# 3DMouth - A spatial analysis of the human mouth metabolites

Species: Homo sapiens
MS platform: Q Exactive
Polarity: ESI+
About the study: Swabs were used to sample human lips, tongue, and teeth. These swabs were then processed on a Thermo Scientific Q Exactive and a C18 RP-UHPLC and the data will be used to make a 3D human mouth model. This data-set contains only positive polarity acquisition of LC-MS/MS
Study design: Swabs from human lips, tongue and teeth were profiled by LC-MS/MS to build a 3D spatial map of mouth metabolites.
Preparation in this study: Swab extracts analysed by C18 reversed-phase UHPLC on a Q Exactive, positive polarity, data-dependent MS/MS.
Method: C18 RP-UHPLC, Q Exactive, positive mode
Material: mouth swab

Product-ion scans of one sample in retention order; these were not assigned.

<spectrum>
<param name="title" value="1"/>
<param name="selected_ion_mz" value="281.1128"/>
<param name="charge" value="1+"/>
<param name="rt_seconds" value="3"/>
<peaks>
<peak mz="89.0602" intensity="28"/>
<peak mz="107.0718" intensity="32"/>
<peak mz="121.0775" intensity="4"/>
<peak mz="147.0551" intensity="10"/>
<peak mz="149.0713" intensity="6"/>
<peak mz="175.0503" intensity="17"/>
<peak mz="193.0609" intensity="5"/>
<peak mz="193.0971" intensity="25"/>
<peak mz="194.1032" intensity="3"/>
<peak mz="219.0762" intensity="100"/>
<peak mz="220.0798" intensity="17"/>
<peak mz="237.0868" intensity="42"/>
<peak mz="238.0901" intensity="6"/>
<peak mz="281.1160" intensity="4"/>
</peaks>
</spectrum>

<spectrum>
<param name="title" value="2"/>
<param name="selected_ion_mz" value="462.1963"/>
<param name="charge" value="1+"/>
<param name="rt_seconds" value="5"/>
<peaks>
<peak mz="83.0503" intensity="5"/>
<peak mz="99.0445" intensity="25"/>
<peak mz="111.0455" intensity="17"/>
<peak mz="113.0607" intensity="5"/>
<peak mz="125.0600" intensity="3"/>
<peak mz="129.0557" intensity="4"/>
<peak mz="140.0724" intensity="3"/>
<peak mz="155.0702" intensity="100"/>
<peak mz="156.0755" intensity="9"/>
<peak mz="173.0834" intensity="11"/>
<peak mz="215.0913" intensity="20"/>
<peak mz="243.1263" intensity="9"/>
<peak mz="431.1905" intensity="52"/>
<peak mz="432.2017" intensity="13"/>
</peaks>
</spectrum>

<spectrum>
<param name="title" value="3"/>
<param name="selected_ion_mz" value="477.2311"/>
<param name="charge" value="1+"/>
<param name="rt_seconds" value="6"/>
<peaks>
<peak mz="83.0504" intensity="5"/>
<peak mz="111.0455" intensity="22"/>
<peak mz="121.9853" intensity="3"/>
<peak mz="127.0770" intensity="6"/>
<peak mz="155.0702" intensity="100"/>
<peak mz="156.0749" intensity="6"/>
<peak mz="173.0813" intensity="32"/>
<peak mz="174.0861" intensity="4"/>
<peak mz="217.1105" intensity="22"/>
<peak mz="261.1353" intensity="4"/>
<peak mz="339.7156" intensity="3"/>
<peak mz="345.1579" intensity="3"/>
<peak mz="389.1870" intensity="6"/>
<peak mz="433.2110" intensity="3"/>
</peaks>
</spectrum>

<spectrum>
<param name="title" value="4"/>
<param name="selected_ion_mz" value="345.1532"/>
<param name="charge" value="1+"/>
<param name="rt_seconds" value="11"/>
<peaks>
<peak mz="111.0451" intensity="6"/>
<peak mz="138.0420" intensity="4"/>
<peak mz="155.0702" intensity="52"/>
<peak mz="156.0754" intensity="5"/>
<peak mz="173.0833" intensity="32"/>
<peak mz="217.1094" intensity="7"/>
<peak mz="291.8525" intensity="6"/>
<peak mz="322.8659" intensity="9"/>
<peak mz="345.1516" intensity="100"/>
</peaks>
</spectrum>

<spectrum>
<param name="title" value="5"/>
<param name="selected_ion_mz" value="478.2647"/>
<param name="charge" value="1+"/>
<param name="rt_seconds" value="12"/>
<peaks>
<peak mz="88.0766" intensity="3"/>
<peak mz="111.0452" intensity="4"/>
<peak mz="155.0702" intensity="81"/>
<peak mz="156.0755" intensity="10"/>
<peak mz="173.0834" intensity="20"/>
<peak mz="217.1097" intensity="14"/>
<peak mz="218.1138" intensity="3"/>
<peak mz="265.8380" intensity="3"/>
<peak mz="389.1873" intensity="12"/>
<peak mz="390.1880" intensity="4"/>
<peak mz="433.1520" intensity="6"/>
<peak mz="433.2068" intensity="100"/>
<peak mz="434.2095" intensity="26"/>
<peak mz="478.2653" intensity="49"/>
</peaks>
</spectrum>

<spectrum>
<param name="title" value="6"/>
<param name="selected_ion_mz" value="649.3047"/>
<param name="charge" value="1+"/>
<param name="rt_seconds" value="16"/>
<peaks>
<peak mz="83.0504" intensity="4"/>
<peak mz="111.0457" intensity="8"/>
<peak mz="155.0703" intensity="100"/>
<peak mz="156.0751" intensity="7"/>
<peak mz="173.0699" intensity="4"/>
<peak mz="173.0833" intensity="23"/>
<peak mz="217.1070" intensity="31"/>
<peak mz="282.2347" intensity="4"/>
<peak mz="302.1301" intensity="5"/>
<peak mz="465.3911" intensity="4"/>
<peak mz="525.6464" intensity="5"/>
<peak mz="605.2888" intensity="4"/>
<peak mz="631.5749" intensity="5"/>
<peak mz="649.3112" intensity="11"/>
</peaks>
</spectrum>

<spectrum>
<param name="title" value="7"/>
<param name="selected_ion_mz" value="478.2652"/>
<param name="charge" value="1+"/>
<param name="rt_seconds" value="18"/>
<peaks>
<peak mz="110.0727" intensity="36"/>
<peak mz="154.9436" intensity="23"/>
<peak mz="155.0719" intensity="26"/>
<peak mz="156.0786" intensity="35"/>
<peak mz="172.9547" intensity="27"/>
<peak mz="190.1001" intensity="34"/>
<peak mz="200.0429" intensity="15"/>
<peak mz="214.9627" intensity="100"/>
<peak mz="238.1224" intensity="32"/>
<peak mz="244.9764" intensity="14"/>
<peak mz="256.9768" intensity="15"/>
<peak mz="316.9987" intensity="42"/>
<peak mz="359.0054" intensity="52"/>
<peak mz="387.0413" intensity="51"/>
</peaks>
</spectrum>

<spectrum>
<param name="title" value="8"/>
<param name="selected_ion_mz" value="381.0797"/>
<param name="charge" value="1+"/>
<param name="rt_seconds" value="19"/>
<peaks>
<peak mz="98.9757" intensity="26"/>
<peak mz="116.9861" intensity="18"/>
<peak mz="161.0121" intensity="12"/>
<peak mz="191.0226" intensity="17"/>
<peak mz="209.0331" intensity="94"/>
<peak mz="227.0437" intensity="58"/>
<peak mz="277.0592" intensity="12"/>
<peak mz="288.9993" intensity="98"/>
<peak mz="290.9950" intensity="64"/>
<peak mz="307.0098" intensity="56"/>
<peak mz="309.0058" intensity="37"/>
<peak mz="343.0909" intensity="54"/>
<peak mz="344.0943" intensity="15"/>
<peak mz="381.0791" intensity="100"/>
</peaks>
</spectrum>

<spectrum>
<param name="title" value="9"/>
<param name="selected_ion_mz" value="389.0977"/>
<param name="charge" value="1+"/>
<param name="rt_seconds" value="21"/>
<peaks>
<peak mz="98.9757" intensity="15"/>
<peak mz="116.9861" intensity="11"/>
<peak mz="149.0233" intensity="18"/>
<peak mz="155.0702" intensity="32"/>
<peak mz="173.0808" intensity="10"/>
<peak mz="191.0224" intensity="13"/>
<peak mz="209.0331" intensity="67"/>
<peak mz="227.0436" intensity="40"/>
<peak mz="236.9986" intensity="9"/>
<peak mz="237.0278" intensity="57"/>
<peak mz="255.0384" intensity="14"/>
<peak mz="288.9991" intensity="8"/>
<peak mz="343.0908" intensity="100"/>
<peak mz="344.0944" intensity="13"/>
</peaks>
</spectrum>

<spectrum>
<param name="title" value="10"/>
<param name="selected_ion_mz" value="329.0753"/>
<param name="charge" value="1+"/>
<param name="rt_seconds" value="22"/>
<peaks>
<peak mz="98.9757" intensity="14"/>
<peak mz="116.9861" intensity="11"/>
<peak mz="143.0015" intensity="7"/>
<peak mz="149.0122" intensity="7"/>
<peak mz="161.0119" intensity="11"/>
<peak mz="172.9523" intensity="11"/>
<peak mz="191.0225" intensity="20"/>
<peak mz="209.0332" intensity="62"/>
<peak mz="227.0436" intensity="37"/>
<peak mz="228.9783" intensity="7"/>
<peak mz="237.0280" intensity="100"/>
<peak mz="238.0311" intensity="8"/>
<peak mz="255.0385" intensity="25"/>
<peak mz="283.0701" intensity="8"/>
</peaks>
</spectrum>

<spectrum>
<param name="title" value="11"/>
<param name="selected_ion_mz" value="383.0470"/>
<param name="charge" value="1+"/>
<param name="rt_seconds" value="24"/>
<peaks>
<peak mz="98.9757" intensity="22"/>
<peak mz="116.9861" intensity="20"/>
<peak mz="134.9965" intensity="10"/>
<peak mz="143.0014" intensity="10"/>
<peak mz="161.0121" intensity="17"/>
<peak mz="191.0224" intensity="14"/>
<peak mz="209.0331" intensity="100"/>
<peak mz="210.0367" intensity="8"/>
<peak mz="227.0437" intensity="72"/>
<peak mz="277.0594" intensity="18"/>
<peak mz="290.9949" intensity="48"/>
<peak mz="309.0054" intensity="28"/>
<peak mz="321.0490" intensity="10"/>
<peak mz="365.0396" intensity="12"/>
</peaks>
</spectrum>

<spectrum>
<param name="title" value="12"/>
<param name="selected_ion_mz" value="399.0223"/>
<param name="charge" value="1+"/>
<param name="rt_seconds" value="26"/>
<peaks>
<peak mz="101.0609" intensity="4"/>
<peak mz="132.1035" intensity="5"/>
<peak mz="132.9598" intensity="15"/>
<peak mz="162.9714" intensity="7"/>
<peak mz="170.9738" intensity="14"/>
<peak mz="224.9849" intensity="5"/>
<peak mz="225.0056" intensity="100"/>
<peak mz="226.0081" intensity="10"/>
<peak mz="265.0420" intensity="5"/>
<peak mz="267.0195" intensity="5"/>
<peak mz="293.0312" intensity="23"/>
<peak mz="294.0413" intensity="4"/>
<peak mz="295.0145" intensity="4"/>
<peak mz="381.0127" intensity="8"/>
</peaks>
</spectrum>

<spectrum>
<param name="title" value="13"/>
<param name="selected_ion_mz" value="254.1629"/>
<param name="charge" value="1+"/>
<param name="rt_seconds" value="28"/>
<peaks>
<peak mz="89.0602" intensity="9"/>
<peak mz="110.0728" intensity="6"/>
<peak mz="149.0711" intensity="14"/>
<peak mz="175.0867" intensity="11"/>
<peak mz="192.0766" intensity="100"/>
<peak mz="193.0825" intensity="10"/>
<peak mz="193.1000" intensity="13"/>
<peak mz="195.1160" intensity="8"/>
<peak mz="209.1030" intensity="84"/>
<peak mz="210.0272" intensity="9"/>
<peak mz="210.1064" intensity="11"/>
<peak mz="219.1128" intensity="21"/>
<peak mz="236.1397" intensity="12"/>
<peak mz="237.1270" intensity="8"/>
</peaks>
</spectrum>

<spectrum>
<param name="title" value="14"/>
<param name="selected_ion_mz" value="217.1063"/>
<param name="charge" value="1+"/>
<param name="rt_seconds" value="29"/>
<peaks>
<peak mz="83.0497" intensity="15"/>
<peak mz="89.0602" intensity="9"/>
<peak mz="101.0601" intensity="12"/>
<peak mz="111.0443" intensity="50"/>
<peak mz="114.0915" intensity="7"/>
<peak mz="129.0547" intensity="22"/>
<peak mz="155.0702" intensity="100"/>
<peak mz="156.0738" intensity="10"/>
<peak mz="172.9409" intensity="6"/>
<peak mz="173.0808" intensity="75"/>
<peak mz="174.0844" intensity="7"/>
<peak mz="190.9517" intensity="9"/>
<peak mz="199.0964" intensity="9"/>
<peak mz="217.1059" intensity="91"/>
</peaks>
</spectrum>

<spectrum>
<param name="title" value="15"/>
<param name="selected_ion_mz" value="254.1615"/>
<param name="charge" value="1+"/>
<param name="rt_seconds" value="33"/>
<peaks>
<peak mz="87.0453" intensity="6"/>
<peak mz="89.0602" intensity="21"/>
<peak mz="103.0756" intensity="17"/>
<peak mz="107.0718" intensity="10"/>
<peak mz="110.0725" intensity="4"/>
<peak mz="149.0709" intensity="96"/>
<peak mz="167.0828" intensity="4"/>
<peak mz="192.0766" intensity="100"/>
<peak mz="193.0824" intensity="14"/>
<peak mz="193.1000" intensity="34"/>
<peak mz="208.1101" intensity="4"/>
<peak mz="209.1066" intensity="76"/>
<peak mz="210.1097" intensity="10"/>
<peak mz="219.1159" intensity="7"/>
</peaks>
</spectrum>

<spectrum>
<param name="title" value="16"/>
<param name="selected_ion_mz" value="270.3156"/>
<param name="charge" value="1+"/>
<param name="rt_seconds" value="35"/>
<peaks>
<peak mz="100.1137" intensity="3"/>
<peak mz="103.0767" intensity="2"/>
<peak mz="112.0774" intensity="4"/>
<peak mz="114.0931" intensity="3"/>
<peak mz="114.1295" intensity="4"/>
<peak mz="123.0935" intensity="51"/>
<peak mz="124.0968" intensity="4"/>
<peak mz="127.0869" intensity="5"/>
<peak mz="149.0732" intensity="3"/>
<peak mz="156.1772" intensity="100"/>
<peak mz="157.1805" intensity="8"/>
<peak mz="161.0147" intensity="3"/>
<peak mz="186.2219" intensity="7"/>
<peak mz="243.1704" intensity="8"/>
</peaks>
</spectrum>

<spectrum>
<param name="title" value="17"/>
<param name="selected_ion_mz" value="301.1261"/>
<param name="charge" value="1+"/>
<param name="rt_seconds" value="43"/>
<peaks>
<peak mz="81.0712" intensity="7"/>
<peak mz="84.0819" intensity="4"/>
<peak mz="94.9415" intensity="1"/>
<peak mz="102.0917" intensity="100"/>
<peak mz="108.0064" intensity="1"/>
<peak mz="123.1169" intensity="31"/>
<peak mz="128.1084" intensity="2"/>
<peak mz="137.0681" intensity="2"/>
<peak mz="155.0710" intensity="2"/>
<peak mz="202.1096" intensity="2"/>
<peak mz="214.0605" intensity="3"/>
<peak mz="250.9563" intensity="2"/>
<peak mz="263.0257" intensity="3"/>
<peak mz="301.1254" intensity="87"/>
</peaks>
</spectrum>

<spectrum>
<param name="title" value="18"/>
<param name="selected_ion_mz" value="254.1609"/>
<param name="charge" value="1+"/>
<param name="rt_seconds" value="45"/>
<peaks>
<peak mz="89.0600" intensity="3"/>
<peak mz="103.0753" intensity="1"/>
<peak mz="107.0704" intensity="1"/>
<peak mz="133.0856" intensity="2"/>
<peak mz="149.0709" intensity="9"/>
<peak mz="175.0500" intensity="3"/>
<peak mz="192.0766" intensity="100"/>
<peak mz="193.0805" intensity="12"/>
<peak mz="193.0973" intensity="2"/>
<peak mz="209.1031" intensity="60"/>
<peak mz="210.1063" intensity="8"/>
<peak mz="213.9226" intensity="1"/>
</peaks>
</spectrum>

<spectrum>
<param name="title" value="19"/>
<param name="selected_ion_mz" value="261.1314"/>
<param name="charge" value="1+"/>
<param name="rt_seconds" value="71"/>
<peaks>
<peak mz="83.0506" intensity="9"/>
<peak mz="84.0458" intensity="10"/>
<peak mz="86.0971" intensity="23"/>
<peak mz="111.0444" intensity="20"/>
<peak mz="114.0917" intensity="36"/>
<peak mz="129.0562" intensity="8"/>
<peak mz="132.1037" intensity="16"/>
<peak mz="149.0253" intensity="11"/>
<peak mz="155.0702" intensity="100"/>
<peak mz="156.0740" intensity="12"/>
<peak mz="158.1194" intensity="8"/>
<peak mz="173.0808" intensity="30"/>
<peak mz="237.9110" intensity="6"/>
<peak mz="261.1314" intensity="47"/>
</peaks>
</spectrum>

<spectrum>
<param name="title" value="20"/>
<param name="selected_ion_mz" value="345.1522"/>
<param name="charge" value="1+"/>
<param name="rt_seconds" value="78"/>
<peaks>
<peak mz="103.0482" intensity="2"/>
<peak mz="111.0448" intensity="2"/>
<peak mz="114.1332" intensity="2"/>
<peak mz="140.0700" intensity="10"/>
<peak mz="155.0723" intensity="14"/>
<peak mz="173.0825" intensity="6"/>
<peak mz="176.8948" intensity="2"/>
<peak mz="234.0432" intensity="2"/>
<peak mz="294.8719" intensity="2"/>
<peak mz="296.2222" intensity="2"/>
<peak mz="299.9364" intensity="2"/>
<peak mz="322.8660" intensity="2"/>
<peak mz="345.1520" intensity="100"/>
</peaks>
</spectrum>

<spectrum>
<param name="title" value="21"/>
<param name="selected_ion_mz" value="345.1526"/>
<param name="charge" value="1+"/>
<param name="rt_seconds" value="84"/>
<peaks>
<peak mz="102.0927" intensity="2"/>
<peak mz="111.0453" intensity="2"/>
<peak mz="123.0937" intensity="2"/>
<peak mz="140.0700" intensity="9"/>
<peak mz="155.0723" intensity="12"/>
<peak mz="173.0822" intensity="3"/>
<peak mz="345.1520" intensity="100"/>
</peaks>
</spectrum>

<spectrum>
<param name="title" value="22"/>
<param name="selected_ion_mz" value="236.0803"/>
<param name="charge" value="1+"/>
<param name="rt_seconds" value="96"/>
<peaks>
<peak mz="155.0723" intensity="63"/>
<peak mz="163.0276" intensity="24"/>
<peak mz="169.9329" intensity="22"/>
<peak mz="173.0810" intensity="21"/>
<peak mz="178.0610" intensity="47"/>
<peak mz="183.9121" intensity="23"/>
<peak mz="193.0998" intensity="18"/>
<peak mz="201.9224" intensity="26"/>
<peak mz="203.9385" intensity="27"/>
<peak mz="213.9225" intensity="100"/>
<peak mz="214.0856" intensity="20"/>
<peak mz="221.0666" intensity="29"/>
<peak mz="231.9338" intensity="20"/>
<peak mz="236.0804" intensity="68"/>
</peaks>
</spectrum>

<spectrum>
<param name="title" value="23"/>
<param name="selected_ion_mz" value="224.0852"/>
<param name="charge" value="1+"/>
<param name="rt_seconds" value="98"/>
<peaks>
<peak mz="93.0712" intensity="2"/>
<peak mz="100.0771" intensity="3"/>
<peak mz="151.0886" intensity="3"/>
<peak mz="155.9747" intensity="12"/>
<peak mz="156.9845" intensity="3"/>
<peak mz="165.0569" intensity="3"/>
<peak mz="177.9589" intensity="8"/>
<peak mz="179.0511" intensity="10"/>
<peak mz="192.0612" intensity="3"/>
<peak mz="192.9121" intensity="2"/>
<peak mz="200.9732" intensity="6"/>
<peak mz="206.0766" intensity="1"/>
<peak mz="220.9094" intensity="6"/>
<peak mz="224.0851" intensity="100"/>
</peaks>
</spectrum>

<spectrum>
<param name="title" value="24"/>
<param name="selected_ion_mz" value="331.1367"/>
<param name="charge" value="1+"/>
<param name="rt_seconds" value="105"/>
<peaks>
<peak mz="86.0974" intensity="3"/>
<peak mz="123.0928" intensity="2"/>
<peak mz="288.1450" intensity="2"/>
<peak mz="331.1361" intensity="100"/>
</peaks>
</spectrum>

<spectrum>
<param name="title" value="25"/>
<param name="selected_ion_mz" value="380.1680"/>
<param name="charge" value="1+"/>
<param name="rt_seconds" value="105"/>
<peaks>
<peak mz="100.0767" intensity="3"/>
<peak mz="214.0608" intensity="5"/>
<peak mz="341.7519" intensity="2"/>
<peak mz="380.1676" intensity="100"/>
</peaks>
</spectrum>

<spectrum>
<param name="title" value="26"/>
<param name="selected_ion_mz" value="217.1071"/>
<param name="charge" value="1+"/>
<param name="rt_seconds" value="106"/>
<peaks>
<peak mz="83.0497" intensity="16"/>
<peak mz="87.0447" intensity="5"/>
<peak mz="89.0602" intensity="6"/>
<peak mz="101.0601" intensity="9"/>
<peak mz="111.0444" intensity="42"/>
<peak mz="127.0755" intensity="7"/>
<peak mz="129.0548" intensity="18"/>
<peak mz="155.0703" intensity="100"/>
<peak mz="156.0758" intensity="11"/>
<peak mz="173.0809" intensity="47"/>
<peak mz="174.0842" intensity="5"/>
<peak mz="194.9435" intensity="11"/>
<peak mz="199.0969" intensity="7"/>
<peak mz="217.1102" intensity="65"/>
</peaks>
</spectrum>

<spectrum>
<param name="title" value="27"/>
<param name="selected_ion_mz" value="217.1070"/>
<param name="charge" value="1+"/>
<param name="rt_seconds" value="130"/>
<peaks>
<peak mz="83.0497" intensity="16"/>
<peak mz="85.0653" intensity="4"/>
<peak mz="89.0602" intensity="8"/>
<peak mz="101.0601" intensity="14"/>
<peak mz="111.0443" intensity="55"/>
<peak mz="127.0755" intensity="7"/>
<peak mz="129.0547" intensity="22"/>
<peak mz="155.0702" intensity="100"/>
<peak mz="156.0736" intensity="12"/>
<peak mz="173.0808" intensity="75"/>
<peak mz="174.0841" intensity="8"/>
<peak mz="194.9433" intensity="13"/>
<peak mz="199.0968" intensity="10"/>
<peak mz="217.1101" intensity="72"/>
</peaks>
</spectrum>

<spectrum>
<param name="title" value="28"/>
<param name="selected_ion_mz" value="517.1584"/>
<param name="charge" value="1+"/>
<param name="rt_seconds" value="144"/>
<peaks>
<peak mz="84.9599" intensity="1"/>
<peak mz="163.0278" intensity="2"/>
<peak mz="185.0124" intensity="1"/>
<peak mz="191.0227" intensity="1"/>
<peak mz="203.0228" intensity="2"/>
<peak mz="229.0383" intensity="3"/>
<peak mz="247.0485" intensity="2"/>
<peak mz="255.0540" intensity="2"/>
<peak mz="273.0646" intensity="3"/>
<peak mz="301.0592" intensity="100"/>
<peak mz="302.0626" intensity="16"/>
<peak mz="303.0628" intensity="2"/>
<peak mz="319.0697" intensity="32"/>
<peak mz="320.0733" intensity="4"/>
</peaks>
</spectrum>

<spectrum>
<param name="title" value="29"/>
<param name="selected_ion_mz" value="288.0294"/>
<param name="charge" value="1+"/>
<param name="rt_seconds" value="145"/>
<peaks>
<peak mz="114.0916" intensity="6"/>
<peak mz="123.1169" intensity="4"/>
<peak mz="124.0464" intensity="4"/>
<peak mz="158.1175" intensity="11"/>
<peak mz="159.0672" intensity="10"/>
<peak mz="163.0276" intensity="12"/>
<peak mz="173.9974" intensity="11"/>
<peak mz="181.0621" intensity="100"/>
<peak mz="187.9764" intensity="5"/>
<peak mz="188.0130" intensity="5"/>
<peak mz="202.1072" intensity="5"/>
<peak mz="203.0001" intensity="4"/>
<peak mz="258.0181" intensity="5"/>
<peak mz="288.0289" intensity="28"/>
</peaks>
</spectrum>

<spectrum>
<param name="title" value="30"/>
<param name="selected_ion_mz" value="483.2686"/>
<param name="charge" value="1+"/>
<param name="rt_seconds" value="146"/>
<peaks>
<peak mz="83.0861" intensity="21"/>
<peak mz="84.0893" intensity="2"/>
<peak mz="121.0762" intensity="3"/>
<peak mz="123.0918" intensity="2"/>
<peak mz="124.0757" intensity="1"/>
<peak mz="149.0709" intensity="13"/>
<peak mz="150.0746" intensity="1"/>
<peak mz="167.0814" intensity="100"/>
<peak mz="168.0850" intensity="10"/>
<peak mz="179.0813" intensity="1"/>
<peak mz="193.0970" intensity="3"/>
<peak mz="249.1595" intensity="12"/>
<peak mz="250.1629" intensity="2"/>
<peak mz="267.1695" intensity="1"/>
</peaks>
</spectrum>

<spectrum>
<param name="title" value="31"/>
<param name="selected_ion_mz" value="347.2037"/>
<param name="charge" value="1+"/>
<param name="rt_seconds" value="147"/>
<peaks>
<peak mz="86.0978" intensity="25"/>
<peak mz="88.0763" intensity="83"/>
<peak mz="114.0930" intensity="47"/>
<peak mz="132.1033" intensity="15"/>
<peak mz="155.0722" intensity="43"/>
<peak mz="173.0832" intensity="31"/>
<peak mz="213.1098" intensity="100"/>
<peak mz="216.0668" intensity="35"/>
<peak mz="236.0842" intensity="40"/>
<peak mz="237.0944" intensity="33"/>
<peak mz="238.0806" intensity="96"/>
<peak mz="240.0789" intensity="48"/>
<peak mz="262.1230" intensity="28"/>
<peak mz="331.1597" intensity="27"/>
</peaks>
</spectrum>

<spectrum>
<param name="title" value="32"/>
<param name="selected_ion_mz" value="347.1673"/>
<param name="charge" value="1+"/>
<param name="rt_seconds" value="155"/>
<peaks>
<peak mz="89.0611" intensity="12"/>
<peak mz="111.1242" intensity="12"/>
<peak mz="114.0918" intensity="100"/>
<peak mz="133.0879" intensity="16"/>
<peak mz="155.0702" intensity="95"/>
<peak mz="173.0823" intensity="27"/>
<peak mz="188.0815" intensity="18"/>
<peak mz="217.1092" intensity="21"/>
<peak mz="232.0732" intensity="73"/>
<peak mz="245.1021" intensity="22"/>
</peaks>
</spectrum>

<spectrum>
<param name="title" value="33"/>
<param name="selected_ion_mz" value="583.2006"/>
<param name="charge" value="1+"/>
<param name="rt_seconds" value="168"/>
<peaks>
<peak mz="193.0972" intensity="2"/>
<peak mz="303.0948" intensity="100"/>
<peak mz="304.0980" intensity="17"/>
<peak mz="305.1003" intensity="2"/>
</peaks>
</spectrum>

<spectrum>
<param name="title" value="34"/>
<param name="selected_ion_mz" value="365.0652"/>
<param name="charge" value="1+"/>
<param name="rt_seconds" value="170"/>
<peaks>
<peak mz="84.9602" intensity="9"/>
<peak mz="87.0445" intensity="3"/>
<peak mz="89.0602" intensity="3"/>
<peak mz="100.9913" intensity="7"/>
<peak mz="119.0018" intensity="19"/>
<peak mz="137.0122" intensity="9"/>
<peak mz="145.0169" intensity="9"/>
<peak mz="163.0277" intensity="100"/>
<peak mz="164.0309" intensity="6"/>
<peak mz="181.0383" intensity="28"/>
<peak mz="191.0226" intensity="100"/>
<peak mz="192.0262" intensity="6"/>
<peak mz="209.0331" intensity="17"/>
<peak mz="365.0654" intensity="32"/>
</peaks>
</spectrum>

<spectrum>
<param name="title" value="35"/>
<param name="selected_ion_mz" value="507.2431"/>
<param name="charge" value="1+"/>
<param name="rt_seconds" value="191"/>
<peaks>
<peak mz="83.0497" intensity="20"/>
<peak mz="101.0601" intensity="14"/>
<peak mz="111.0444" intensity="73"/>
<peak mz="123.0820" intensity="9"/>
<peak mz="129.0547" intensity="37"/>
<peak mz="147.0652" intensity="10"/>
<peak mz="155.0702" intensity="100"/>
<peak mz="156.0737" intensity="9"/>
<peak mz="173.0808" intensity="68"/>
<peak mz="217.1069" intensity="52"/>
<peak mz="218.1101" intensity="7"/>
<peak mz="229.1070" intensity="20"/>
<peak mz="273.1375" intensity="7"/>
<peak mz="433.2068" intensity="8"/>
</peaks>
</spectrum>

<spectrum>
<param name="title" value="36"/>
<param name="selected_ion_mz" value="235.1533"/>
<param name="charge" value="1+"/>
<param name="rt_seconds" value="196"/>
<peaks>
<peak mz="89.0612" intensity="8"/>
<peak mz="101.0612" intensity="6"/>
<peak mz="103.0757" intensity="100"/>
<peak mz="111.0443" intensity="18"/>
<peak mz="129.0566" intensity="8"/>
<peak mz="147.1015" intensity="9"/>
<peak mz="149.0709" intensity="13"/>
<peak mz="155.0703" intensity="37"/>
<peak mz="163.0276" intensity="13"/>
<peak mz="173.0807" intensity="27"/>
<peak mz="193.0973" intensity="32"/>
<peak mz="213.9223" intensity="16"/>
<peak mz="214.0857" intensity="7"/>
<peak mz="217.1102" intensity="21"/>
</peaks>
</spectrum>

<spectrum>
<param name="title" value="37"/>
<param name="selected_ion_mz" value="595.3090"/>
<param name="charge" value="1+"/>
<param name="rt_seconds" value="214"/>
<peaks>
<peak mz="123.0933" intensity="1"/>
<peak mz="595.3090" intensity="100"/>
</peaks>
</spectrum>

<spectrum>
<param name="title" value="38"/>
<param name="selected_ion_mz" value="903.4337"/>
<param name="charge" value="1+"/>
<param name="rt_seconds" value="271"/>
<peaks>
<peak mz="111.0443" intensity="18"/>
<peak mz="149.0710" intensity="16"/>
<peak mz="155.0702" intensity="100"/>
<peak mz="156.0735" intensity="8"/>
<peak mz="173.0808" intensity="30"/>
<peak mz="193.0972" intensity="23"/>
<peak mz="213.1020" intensity="10"/>
<peak mz="217.1070" intensity="37"/>
<peak mz="231.1126" intensity="8"/>
<peak mz="259.1075" intensity="33"/>
<peak mz="261.1331" intensity="10"/>
<peak mz="365.1703" intensity="17"/>
<peak mz="433.2065" intensity="19"/>
<peak mz="649.3057" intensity="8"/>
</peaks>
</spectrum>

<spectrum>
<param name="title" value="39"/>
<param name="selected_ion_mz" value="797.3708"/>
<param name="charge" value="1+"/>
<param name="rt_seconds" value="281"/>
<peaks>
<peak mz="83.0497" intensity="7"/>
<peak mz="111.0443" intensity="21"/>
<peak mz="149.0710" intensity="8"/>
<peak mz="155.0702" intensity="100"/>
<peak mz="156.0736" intensity="12"/>
<peak mz="173.0808" intensity="27"/>
<peak mz="193.0972" intensity="15"/>
<peak mz="213.1022" intensity="7"/>
<peak mz="217.1070" intensity="21"/>
<peak mz="231.1127" intensity="12"/>
<peak mz="241.0968" intensity="7"/>
<peak mz="259.1075" intensity="40"/>
<peak mz="303.1335" intensity="11"/>
<peak mz="797.3700" intensity="9"/>
</peaks>
</spectrum>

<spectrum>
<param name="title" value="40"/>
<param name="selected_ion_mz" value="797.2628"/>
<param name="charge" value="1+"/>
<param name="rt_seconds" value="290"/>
<peaks>
<peak mz="87.0446" intensity="3"/>
<peak mz="155.0702" intensity="11"/>
<peak mz="163.0276" intensity="10"/>
<peak mz="217.1071" intensity="4"/>
<peak mz="251.0799" intensity="81"/>
<peak mz="252.0833" intensity="7"/>
<peak mz="255.0534" intensity="4"/>
<peak mz="273.0641" intensity="19"/>
<peak mz="291.0750" intensity="4"/>
<peak mz="317.0903" intensity="6"/>
<peak mz="361.1166" intensity="100"/>
<peak mz="362.1202" intensity="17"/>
<peak mz="471.1533" intensity="23"/>
<peak mz="472.1575" intensity="6"/>
</peaks>
</spectrum>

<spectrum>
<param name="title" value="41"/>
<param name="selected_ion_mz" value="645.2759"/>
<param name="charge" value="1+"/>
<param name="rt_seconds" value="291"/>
<peaks>
<peak mz="111.0443" intensity="6"/>
<peak mz="149.0710" intensity="5"/>
<peak mz="155.0702" intensity="38"/>
<peak mz="173.0808" intensity="6"/>
<peak mz="193.0972" intensity="4"/>
<peak mz="217.1070" intensity="8"/>
<peak mz="219.0762" intensity="7"/>
<peak mz="251.0799" intensity="11"/>
<peak mz="273.0641" intensity="6"/>
<peak mz="322.1166" intensity="8"/>
<peak mz="344.1301" intensity="100"/>
<peak mz="345.1318" intensity="4"/>
<peak mz="361.1165" intensity="4"/>
<peak mz="365.1707" intensity="4"/>
</peaks>
</spectrum>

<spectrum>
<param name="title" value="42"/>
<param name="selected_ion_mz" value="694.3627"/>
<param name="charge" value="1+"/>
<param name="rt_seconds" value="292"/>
<peaks>
<peak mz="83.0497" intensity="5"/>
<peak mz="111.0443" intensity="14"/>
<peak mz="127.0753" intensity="3"/>
<peak mz="155.0702" intensity="100"/>
<peak mz="156.0737" intensity="4"/>
<peak mz="173.0807" intensity="25"/>
<peak mz="199.0964" intensity="4"/>
<peak mz="217.1069" intensity="32"/>
<peak mz="389.1798" intensity="5"/>
<peak mz="433.2063" intensity="3"/>
<peak mz="605.2797" intensity="7"/>
<peak mz="649.3058" intensity="61"/>
<peak mz="650.3096" intensity="10"/>
<peak mz="694.3637" intensity="11"/>
</peaks>
</spectrum>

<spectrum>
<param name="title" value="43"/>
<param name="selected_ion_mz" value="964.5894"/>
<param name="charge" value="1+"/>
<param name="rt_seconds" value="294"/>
<peaks>
<peak mz="81.0712" intensity="3"/>
<peak mz="95.0859" intensity="4"/>
<peak mz="197.1899" intensity="3"/>
<peak mz="214.2167" intensity="4"/>
<peak mz="250.2527" intensity="14"/>
<peak mz="260.2371" intensity="5"/>
<peak mz="262.2529" intensity="4"/>
<peak mz="278.2477" intensity="7"/>
<peak mz="280.2633" intensity="100"/>
<peak mz="281.2673" intensity="19"/>
<peak mz="298.2738" intensity="21"/>
<peak mz="299.2766" intensity="5"/>
<peak mz="316.2844" intensity="23"/>
<peak mz="317.2879" intensity="5"/>
</peaks>
</spectrum>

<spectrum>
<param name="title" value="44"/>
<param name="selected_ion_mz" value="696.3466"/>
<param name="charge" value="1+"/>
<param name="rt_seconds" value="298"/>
<peaks>
<peak mz="83.0497" intensity="5"/>
<peak mz="111.0443" intensity="16"/>
<peak mz="127.0754" intensity="3"/>
<peak mz="155.0701" intensity="100"/>
<peak mz="156.0735" intensity="13"/>
<peak mz="173.0808" intensity="25"/>
<peak mz="174.0841" intensity="4"/>
<peak mz="217.1069" intensity="30"/>
<peak mz="218.1101" intensity="5"/>
<peak mz="389.1805" intensity="4"/>
<peak mz="433.2061" intensity="4"/>
<peak mz="605.2798" intensity="4"/>
<peak mz="649.3057" intensity="35"/>
<peak mz="650.3094" intensity="16"/>
</peaks>
</spectrum>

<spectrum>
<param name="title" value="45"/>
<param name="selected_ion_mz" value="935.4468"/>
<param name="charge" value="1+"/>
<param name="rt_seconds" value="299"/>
<peaks>
<peak mz="111.0454" intensity="1"/>
<peak mz="155.0702" intensity="3"/>
<peak mz="156.0756" intensity="1"/>
<peak mz="173.0830" intensity="1"/>
<peak mz="217.1105" intensity="1"/>
<peak mz="935.4451" intensity="100"/>
</peaks>
</spectrum>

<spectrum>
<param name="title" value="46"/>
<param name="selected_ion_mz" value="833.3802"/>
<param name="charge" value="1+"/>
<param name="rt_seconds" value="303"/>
<peaks>
<peak mz="83.0497" intensity="10"/>
<peak mz="101.0601" intensity="7"/>
<peak mz="111.0443" intensity="44"/>
<peak mz="127.0753" intensity="4"/>
<peak mz="129.0546" intensity="17"/>
<peak mz="155.0701" intensity="100"/>
<peak mz="156.0735" intensity="9"/>
<peak mz="173.0807" intensity="42"/>
<peak mz="175.0749" intensity="5"/>
<peak mz="217.1068" intensity="35"/>
<peak mz="229.1067" intensity="13"/>
<peak mz="389.1800" intensity="7"/>
<peak mz="433.2065" intensity="9"/>
<peak mz="833.3767" intensity="20"/>
</peaks>
</spectrum>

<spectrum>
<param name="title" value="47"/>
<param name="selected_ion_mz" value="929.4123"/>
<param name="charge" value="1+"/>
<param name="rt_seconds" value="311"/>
<peaks>
<peak mz="83.0497" intensity="6"/>
<peak mz="111.0443" intensity="20"/>
<peak mz="127.0755" intensity="4"/>
<peak mz="155.0702" intensity="100"/>
<peak mz="156.0736" intensity="9"/>
<peak mz="173.0808" intensity="29"/>
<peak mz="217.1070" intensity="35"/>
<peak mz="219.0762" intensity="43"/>
<peak mz="220.0795" intensity="5"/>
<peak mz="261.1330" intensity="8"/>
<peak mz="281.1128" intensity="6"/>
<peak mz="389.1805" intensity="6"/>
<peak mz="433.2065" intensity="15"/>
<peak mz="649.3063" intensity="5"/>
</peaks>
</spectrum>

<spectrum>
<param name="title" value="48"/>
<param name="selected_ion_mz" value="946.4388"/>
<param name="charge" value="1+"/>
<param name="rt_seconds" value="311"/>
<peaks>
<peak mz="83.0496" intensity="6"/>
<peak mz="111.0443" intensity="19"/>
<peak mz="155.0701" intensity="100"/>
<peak mz="156.0735" intensity="8"/>
<peak mz="173.0808" intensity="29"/>
<peak mz="217.1069" intensity="36"/>
<peak mz="219.0762" intensity="42"/>
<peak mz="220.0794" intensity="5"/>
<peak mz="261.1329" intensity="7"/>
<peak mz="281.1127" intensity="6"/>
<peak mz="389.1800" intensity="5"/>
<peak mz="433.2066" intensity="16"/>
<peak mz="435.1742" intensity="5"/>
<peak mz="649.3057" intensity="6"/>
</peaks>
</spectrum>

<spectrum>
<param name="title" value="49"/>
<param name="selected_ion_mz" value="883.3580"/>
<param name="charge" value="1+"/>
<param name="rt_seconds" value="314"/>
<peaks>
<peak mz="83.0496" intensity="2"/>
<peak mz="111.0443" intensity="6"/>
<peak mz="129.0550" intensity="2"/>
<peak mz="149.0709" intensity="2"/>
<peak mz="155.0702" intensity="29"/>
<peak mz="173.0808" intensity="11"/>
<peak mz="217.1069" intensity="12"/>
<peak mz="219.0763" intensity="12"/>
<peak mz="261.1332" intensity="3"/>
<peak mz="263.1070" intensity="2"/>
<peak mz="389.1794" intensity="3"/>
<peak mz="433.2074" intensity="4"/>
<peak mz="735.2957" intensity="2"/>
<peak mz="883.3572" intensity="100"/>
</peaks>
</spectrum>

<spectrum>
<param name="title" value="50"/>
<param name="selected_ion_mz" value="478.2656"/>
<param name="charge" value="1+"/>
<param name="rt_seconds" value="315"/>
<peaks>
<peak mz="83.0505" intensity="8"/>
<peak mz="89.0611" intensity="8"/>
<peak mz="99.0445" intensity="8"/>
<peak mz="101.0601" intensity="12"/>
<peak mz="111.0444" intensity="24"/>
<peak mz="127.0755" intensity="19"/>
<peak mz="129.0550" intensity="7"/>
<peak mz="149.0712" intensity="8"/>
<peak mz="155.0703" intensity="100"/>
<peak mz="156.0740" intensity="10"/>
<peak mz="173.0807" intensity="30"/>
<peak mz="208.1019" intensity="12"/>
<peak mz="217.1070" intensity="26"/>
<peak mz="433.2066" intensity="39"/>
</peaks>
</spectrum>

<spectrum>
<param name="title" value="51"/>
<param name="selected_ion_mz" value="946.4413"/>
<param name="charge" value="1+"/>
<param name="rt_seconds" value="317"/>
<peaks>
<peak mz="111.0444" intensity="17"/>
<peak mz="149.0709" intensity="11"/>
<peak mz="155.0702" intensity="100"/>
<peak mz="156.0759" intensity="9"/>
<peak mz="173.0809" intensity="25"/>
<peak mz="215.1181" intensity="12"/>
<peak mz="217.1071" intensity="37"/>
<peak mz="219.0764" intensity="39"/>
<peak mz="233.1286" intensity="11"/>
<peak mz="251.0805" intensity="7"/>
<peak mz="259.1076" intensity="13"/>
<peak mz="261.1333" intensity="8"/>
<peak mz="433.2071" intensity="20"/>
<peak mz="649.3039" intensity="8"/>
</peaks>
</spectrum>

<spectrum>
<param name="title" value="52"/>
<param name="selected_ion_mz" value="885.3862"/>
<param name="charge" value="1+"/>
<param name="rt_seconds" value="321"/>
<peaks>
<peak mz="83.0497" intensity="6"/>
<peak mz="111.0443" intensity="17"/>
<peak mz="129.0547" intensity="5"/>
<peak mz="155.0702" intensity="100"/>
<peak mz="156.0735" intensity="8"/>
<peak mz="173.0808" intensity="33"/>
<peak mz="217.1070" intensity="33"/>
<peak mz="219.0763" intensity="43"/>
<peak mz="220.0794" intensity="5"/>
<peak mz="261.1330" intensity="8"/>
<peak mz="281.1128" intensity="5"/>
<peak mz="325.1390" intensity="6"/>
<peak mz="389.1803" intensity="11"/>
<peak mz="433.2067" intensity="9"/>
</peaks>
</spectrum>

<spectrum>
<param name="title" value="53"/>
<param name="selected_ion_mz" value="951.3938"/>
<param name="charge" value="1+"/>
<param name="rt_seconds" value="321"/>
<peaks>
<peak mz="111.0458" intensity="1"/>
<peak mz="149.0710" intensity="1"/>
<peak mz="155.0701" intensity="2"/>
<peak mz="156.0756" intensity="1"/>
<peak mz="173.0828" intensity="1"/>
<peak mz="217.1104" intensity="1"/>
<peak mz="219.0767" intensity="1"/>
<peak mz="318.3004" intensity="1"/>
<peak mz="486.1912" intensity="1"/>
<peak mz="486.6821" intensity="1"/>
<peak mz="777.3471" intensity="1"/>
<peak mz="907.4004" intensity="2"/>
<peak mz="908.4022" intensity="1"/>
<peak mz="951.3937" intensity="100"/>
</peaks>
</spectrum>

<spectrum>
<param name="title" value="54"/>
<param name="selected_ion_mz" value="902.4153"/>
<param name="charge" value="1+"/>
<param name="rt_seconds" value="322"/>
<peaks>
<peak mz="111.0443" intensity="16"/>
<peak mz="155.0702" intensity="100"/>
<peak mz="156.0736" intensity="9"/>
<peak mz="173.0809" intensity="34"/>
<peak mz="217.1070" intensity="37"/>
<peak mz="219.0763" intensity="48"/>
<peak mz="220.0795" intensity="6"/>
<peak mz="261.1331" intensity="11"/>
<peak mz="281.1128" intensity="6"/>
<peak mz="325.1389" intensity="7"/>
<peak mz="389.1804" intensity="12"/>
<peak mz="433.2067" intensity="13"/>
<peak mz="435.1752" intensity="6"/>
<peak mz="605.2802" intensity="6"/>
</peaks>
</spectrum>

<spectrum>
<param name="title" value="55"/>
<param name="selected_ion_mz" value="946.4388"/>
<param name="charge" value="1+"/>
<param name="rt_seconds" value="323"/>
<peaks>
<peak mz="83.0497" intensity="6"/>
<peak mz="111.0443" intensity="20"/>
<peak mz="155.0702" intensity="100"/>
<peak mz="156.0735" intensity="8"/>
<peak mz="173.0808" intensity="28"/>
<peak mz="217.1070" intensity="38"/>
<peak mz="219.0762" intensity="49"/>
<peak mz="261.1330" intensity="9"/>
<peak mz="281.1129" intensity="8"/>
<peak mz="325.1391" intensity="7"/>
<peak mz="389.1803" intensity="6"/>
<peak mz="433.2065" intensity="20"/>
<peak mz="435.1747" intensity="6"/>
<peak mz="649.3062" intensity="8"/>
</peaks>
</spectrum>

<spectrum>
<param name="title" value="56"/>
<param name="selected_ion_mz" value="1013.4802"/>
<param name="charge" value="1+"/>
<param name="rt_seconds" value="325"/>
<peaks>
<peak mz="83.0497" intensity="8"/>
<peak mz="111.0443" intensity="21"/>
<peak mz="149.0710" intensity="9"/>
<peak mz="155.0702" intensity="100"/>
<peak mz="156.0736" intensity="8"/>
<peak mz="173.0808" intensity="24"/>
<peak mz="193.0972" intensity="14"/>
<peak mz="217.1070" intensity="20"/>
<peak mz="231.1126" intensity="14"/>
<peak mz="241.0968" intensity="8"/>
<peak mz="251.0799" intensity="20"/>
<peak mz="259.1074" intensity="39"/>
<peak mz="303.1336" intensity="12"/>
<peak mz="361.1166" intensity="21"/>
</peaks>
</spectrum>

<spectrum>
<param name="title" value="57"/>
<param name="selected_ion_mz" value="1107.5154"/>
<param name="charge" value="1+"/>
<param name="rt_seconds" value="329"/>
<peaks>
<peak mz="111.0456" intensity="2"/>
<peak mz="149.0720" intensity="1"/>
<peak mz="155.0701" intensity="9"/>
<peak mz="156.0758" intensity="2"/>
<peak mz="173.0834" intensity="3"/>
<peak mz="200.2227" intensity="1"/>
<peak mz="200.2369" intensity="4"/>
<peak mz="217.1108" intensity="2"/>
<peak mz="242.2879" intensity="7"/>
<peak mz="243.2915" intensity="2"/>
<peak mz="288.2940" intensity="1"/>
<peak mz="389.1856" intensity="1"/>
<peak mz="720.9526" intensity="1"/>
<peak mz="1107.5187" intensity="100"/>
</peaks>
</spectrum>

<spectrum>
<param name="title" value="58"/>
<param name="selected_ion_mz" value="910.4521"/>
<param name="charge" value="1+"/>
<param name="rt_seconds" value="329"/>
<peaks>
<peak mz="83.0497" intensity="7"/>
<peak mz="111.0443" intensity="17"/>
<peak mz="127.0755" intensity="5"/>
<peak mz="129.0547" intensity="4"/>
<peak mz="155.0702" intensity="100"/>
<peak mz="156.0735" intensity="11"/>
<peak mz="173.0808" intensity="23"/>
<peak mz="174.0841" intensity="3"/>
<peak mz="217.1070" intensity="20"/>
<peak mz="218.1103" intensity="3"/>
<peak mz="261.1330" intensity="4"/>
<peak mz="389.1801" intensity="4"/>
<peak mz="433.2065" intensity="5"/>
<peak mz="865.4066" intensity="5"/>
</peaks>
</spectrum>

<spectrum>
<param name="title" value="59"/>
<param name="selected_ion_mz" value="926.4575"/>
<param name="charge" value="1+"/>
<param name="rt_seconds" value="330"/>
<peaks>
<peak mz="83.0497" intensity="6"/>
<peak mz="111.0443" intensity="15"/>
<peak mz="127.0754" intensity="5"/>
<peak mz="129.0546" intensity="4"/>
<peak mz="155.0701" intensity="100"/>
<peak mz="156.0735" intensity="9"/>
<peak mz="173.0808" intensity="25"/>
<peak mz="217.1069" intensity="22"/>
<peak mz="261.1329" intensity="5"/>
<peak mz="389.1802" intensity="5"/>
<peak mz="433.2064" intensity="6"/>
<peak mz="865.4050" intensity="4"/>
<peak mz="909.4313" intensity="6"/>
<peak mz="910.4340" intensity="4"/>
</peaks>
</spectrum>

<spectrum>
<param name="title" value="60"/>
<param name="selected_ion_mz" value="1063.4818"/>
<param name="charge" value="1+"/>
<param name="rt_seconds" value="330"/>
<peaks>
<peak mz="116.1436" intensity="3"/>
<peak mz="155.0702" intensity="2"/>
<peak mz="200.2372" intensity="100"/>
<peak mz="201.2405" intensity="4"/>
<peak mz="1063.4926" intensity="18"/>
</peaks>
</spectrum>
